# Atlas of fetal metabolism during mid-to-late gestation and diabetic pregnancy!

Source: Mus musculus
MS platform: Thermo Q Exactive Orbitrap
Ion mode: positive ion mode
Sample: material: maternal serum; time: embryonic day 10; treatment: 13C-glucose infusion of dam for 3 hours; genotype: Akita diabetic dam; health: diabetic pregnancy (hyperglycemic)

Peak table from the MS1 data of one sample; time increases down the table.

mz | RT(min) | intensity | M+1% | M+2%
153.0590 | 2.79 | 3.1e4 | - | -
309.3253 | 2.84 | 2.2e5 | 26 | -
158.0808 | 2.84 | 1.8e5 | - | -
380.0858 | 2.84 | 1.2e5 | - | -
208.1901 | 2.84 | 6.3e4 | - | -
160.0424 | 2.84 | 5.4e4 | - | -
170.0808 | 2.84 | 3.4e4 | - | -
291.1906 | 2.84 | 2.9e4 | - | -
173.0806 | 2.84 | 2.1e4 | - | -
146.0809 | 2.90 | 1.8e5 | - | -
142.0860 | 2.90 | 1.5e5 | - | -
262.0233 | 2.90 | 1.1e5 | - | -
231.1333 | 2.90 | 7.1e4 | - | -
139.0499 | 2.90 | 5.7e4 | - | -
220.1361 | 2.90 | 5.3e4 | - | -
244.9968 | 2.90 | 4.0e4 | - | -
147.0761 | 2.90 | 3.3e4 | - | -
425.3361 | 2.90 | 3.2e4 | - | -
269.1374 | 2.90 | 2.2e4 | - | -
199.1073 | 2.90 | 2.0e4 | - | -
133.0792 | 2.90 | 2.0e4 | - | -
148.1328 | 2.95 | 1.4e5 | - | -
212.1024 | 2.95 | 6.3e4 | - | -
282.3131 | 2.95 | 4.2e4 | - | -
160.1077 | 2.95 | 3.5e4 | - | -
144.0652 | 3.00 | 3.4e5 | 7 | -
286.1024 | 3.00 | 1.5e5 | - | -
178.0529 | 3.00 | 1.5e5 | - | -
233.0914 | 3.00 | 1.4e5 | 13 | -
109.0319 | 3.00 | 5.9e4 | - | -
154.0606 | 3.00 | 5.9e4 | - | -
118.1226 | 3.00 | 4.3e4 | - | -
164.0665 | 3.00 | 4.3e4 | - | -
85.0652 | 3.00 | 3.4e4 | - | -
510.3532 | 3.00 | 3.3e4 | - | -
211.1435 | 3.00 | 2.8e4 | - | -
377.1443 | 3.00 | 2.6e4 | - | -
153.1270 | 3.00 | 1.9e4 | - | -
198.1485 | 3.00 | 1.8e4 | - | -
168.0652 | 3.05 | 3.4e5 | 8 | -
281.2943 | 3.05 | 2.0e5 | - | -
212.1300 | 3.05 | 6.9e4 | - | -
462.1503 | 3.05 | 6.5e4 | - | -
212.0836 | 3.05 | 6.1e4 | - | -
150.0547 | 3.05 | 6.1e4 | - | -
212.1756 | 3.05 | 5.7e4 | - | -
151.0612 | 3.05 | 5.5e4 | - | -
117.0547 | 3.05 | 3.6e4 | - | -
296.1695 | 3.05 | 3.5e4 | - | -
137.0455 | 3.05 | 1.7e4 | - | -
169.0604 | 3.10 | 1.6e5 | - | -
168.1016 | 3.10 | 1.3e5 | - | -
240.1012 | 3.10 | 1.0e5 | - | -
113.0346 | 3.10 | 9.6e4 | - | -
229.0813 | 3.10 | 6.4e4 | - | -
113.0710 | 3.10 | 3.7e4 | - | -
221.0147 | 3.10 | 3.4e4 | - | -
232.1172 | 3.10 | 2.7e4 | - | -
102.0552 | 3.10 | 2.6e4 | - | -
128.0705 | 3.10 | 2.4e4 | - | -
308.0841 | 3.10 | 1.8e4 | - | -
140.0703 | 3.10 | 1.7e4 | - | -
192.0650 | 3.16 | 4.0e4 | - | -
251.0630 | 3.16 | 3.5e4 | - | -
146.0597 | 3.16 | 1.9e4 | - | -
178.0893 | 3.16 | 1.9e4 | - | -
145.9799 | 3.16 | 1.9e4 | - | -
189.1230 | 3.16 | 1.7e4 | - | -
104.0426 | 3.16 | 1.4e4 | - | -
219.0179 | 3.21 | 9.8e4 | - | -
212.0581 | 3.21 | 5.3e4 | - | -
283.1029 | 3.21 | 5.2e4 | - | -
188.0701 | 3.21 | 5.1e4 | - | -
256.0582 | 3.21 | 2.2e4 | - | -
434.0374 | 3.21 | 1.8e4 | - | -
157.1220 | 3.21 | 1.8e4 | - | -
134.0809 | 3.26 | 4.0e4 | - | -
240.9996 | 3.26 | 2.9e4 | - | -
160.0753 | 3.26 | 2.8e4 | - | -
122.0600 | 3.26 | 1.6e4 | - | -
277.0943 | 3.26 | 1.3e4 | - | -
175.1155 | 3.26 | 1.2e4 | - | -
223.1071 | 3.31 | 1.5e5 | 11 | -
224.0911 | 3.31 | 9.8e4 | - | -
228.0622 | 3.31 | 4.4e4 | - | -
243.0832 | 3.31 | 3.3e4 | - | -
244.0364 | 3.31 | 2.7e4 | - | -
203.0910 | 3.31 | 2.5e4 | - | -
215.1388 | 3.31 | 2.4e4 | - | -
282.4074 | 3.31 | 2.0e4 | - | -
236.0443 | 3.31 | 1.9e4 | - | -
453.1860 | 3.31 | 1.5e4 | - | -
212.1088 | 3.31 | 1.4e4 | - | -
230.1017 | 3.31 | 1.3e4 | - | -
217.1177 | 3.37 | 1.1e5 | 12 | -
309.1436 | 3.37 | 5.6e4 | - | -
228.2680 | 3.37 | 3.4e4 | - | -
237.1227 | 3.37 | 3.0e4 | - | -
238.1277 | 3.37 | 2.7e4 | - | -
189.1130 | 3.37 | 2.5e4 | - | -
396.9149 | 3.37 | 1.5e4 | - | -
202.0682 | 3.37 | 1.4e4 | - | -
191.0480 | 3.37 | 1.4e4 | - | -
268.1032 | 3.42 | 9.4e4 | - | -
276.1949 | 3.42 | 7.7e4 | 20 | -
150.1122 | 3.42 | 4.4e4 | - | -
223.0958 | 3.42 | 2.3e4 | - | -
221.1016 | 3.42 | 2.0e4 | - | -
220.0829 | 3.48 | 3.2e4 | - | -
234.1500 | 3.48 | 2.7e4 | - | -
217.0815 | 3.48 | 2.2e4 | - | -
248.0692 | 3.48 | 2.1e4 | - | -
212.0775 | 3.48 | 1.3e4 | - | -
225.1226 | 3.48 | 1.2e4 | - | -
226.1067 | 3.48 | 1.1e4 | - | -
342.2011 | 3.53 | 3.8e4 | - | -
257.9799 | 3.53 | 3.0e4 | - | -
151.0863 | 3.53 | 2.6e4 | - | -
212.1156 | 3.53 | 1.7e4 | - | -
220.1086 | 3.53 | 1.7e4 | - | -
290.2678 | 3.53 | 1.4e4 | - | -
255.1219 | 3.53 | 1.4e4 | - | -
242.0992 | 3.58 | 3.1e5 | 10 | -
257.1123 | 3.58 | 3.5e4 | - | -
261.0280 | 3.58 | 3.3e4 | - | -
258.0730 | 3.58 | 3.3e4 | - | -
165.1131 | 3.58 | 3.0e4 | - | -
145.0969 | 3.58 | 2.9e4 | - | -
220.1061 | 3.58 | 2.6e4 | - | -
391.9594 | 3.58 | 2.0e4 | - | -
253.2632 | 3.58 | 1.7e4 | - | -
231.1425 | 3.58 | 1.6e4 | - | -
88.0219 | 3.58 | 1.5e4 | - | -
313.9822 | 3.58 | 1.2e4 | - | -
258.1077 | 3.64 | 1.0e5 | - | -
256.1648 | 3.64 | 1.0e5 | - | -
200.1641 | 3.64 | 8.3e4 | - | -
202.1069 | 3.64 | 7.3e4 | - | -
245.1489 | 3.64 | 3.0e4 | - | -
262.1926 | 3.64 | 1.6e4 | - | -
134.0435 | 3.64 | 1.5e4 | - | -
197.1280 | 3.64 | 1.2e4 | - | -
242.1128 | 3.69 | 1.1e5 | 12 | -
323.1801 | 3.69 | 5.4e4 | - | -
124.0392 | 3.69 | 4.6e4 | - | -
271.0916 | 3.69 | 4.0e4 | - | -
136.0615 | 3.69 | 3.4e4 | - | -
184.0964 | 3.69 | 3.2e4 | - | -
220.1285 | 3.69 | 2.1e4 | - | -
324.0904 | 3.69 | 2.0e4 | - | -
318.1899 | 3.69 | 1.4e4 | - | -
262.1430 | 3.69 | 1.3e4 | - | -
256.1478 | 3.75 | 1.1e5 | - | -
114.0539 | 3.75 | 8.8e4 | - | -
126.0661 | 3.75 | 6.0e4 | - | -
186.0755 | 3.75 | 5.3e4 | - | -
253.1377 | 3.75 | 5.3e4 | - | -
213.0518 | 3.75 | 5.0e4 | - | -
139.0420 | 3.75 | 3.6e4 | - | -
384.1785 | 3.75 | 3.2e4 | - | -
246.1138 | 3.75 | 2.3e4 | - | -
242.1572 | 3.75 | 1.8e4 | - | -
305.1695 | 3.75 | 1.7e4 | - | -
162.0546 | 3.75 | 1.3e4 | - | -
176.0702 | 3.80 | 2.3e5 | 11 | -
114.0547 | 3.80 | 1.7e5 | - | -
171.0760 | 3.80 | 1.1e5 | - | -
212.0620 | 3.80 | 8.1e4 | - | -
114.0785 | 3.80 | 3.5e4 | - | -
245.0950 | 3.80 | 2.3e4 | - | -
234.9819 | 3.80 | 2.2e4 | - | -
156.0651 | 3.80 | 2.1e4 | - | -
182.1019 | 3.80 | 2.0e4 | - | -
310.1271 | 3.80 | 2.0e4 | - | -
220.2024 | 3.80 | 1.8e4 | - | -
160.0600 | 3.80 | 1.4e4 | - | -
114.0984 | 3.85 | 9.2e4 | - | -
114.0618 | 3.85 | 7.0e4 | - | -
136.0479 | 3.85 | 5.9e4 | - | -
176.0914 | 3.85 | 5.2e4 | - | -
333.1759 | 3.85 | 4.3e4 | - | -
395.3367 | 3.85 | 3.4e4 | - | -
158.0954 | 3.85 | 3.4e4 | - | -
179.0908 | 3.85 | 2.9e4 | - | -
210.1330 | 3.85 | 2.7e4 | - | -
293.2577 | 3.85 | 2.1e4 | - | -
461.2143 | 3.85 | 2.1e4 | - | -
177.0542 | 3.85 | 1.4e4 | - | -
182.0477 | 3.85 | 1.2e4 | - | -
166.0724 | 3.91 | 2.7e5 | 8 | -
115.0632 | 3.91 | 1.1e5 | - | -
146.1172 | 3.91 | 1.0e5 | - | -
114.0331 | 3.91 | 8.0e4 | - | -
166.0772 | 3.91 | 7.4e4 | - | -
212.1745 | 3.91 | 6.1e4 | - | -
114.0695 | 3.91 | 6.0e4 | - | -
149.0805 | 3.91 | 5.8e4 | - | -
276.1798 | 3.91 | 5.2e4 | - | -
383.2162 | 3.91 | 4.6e4 | - | -
114.0716 | 3.91 | 3.0e4 | - | -
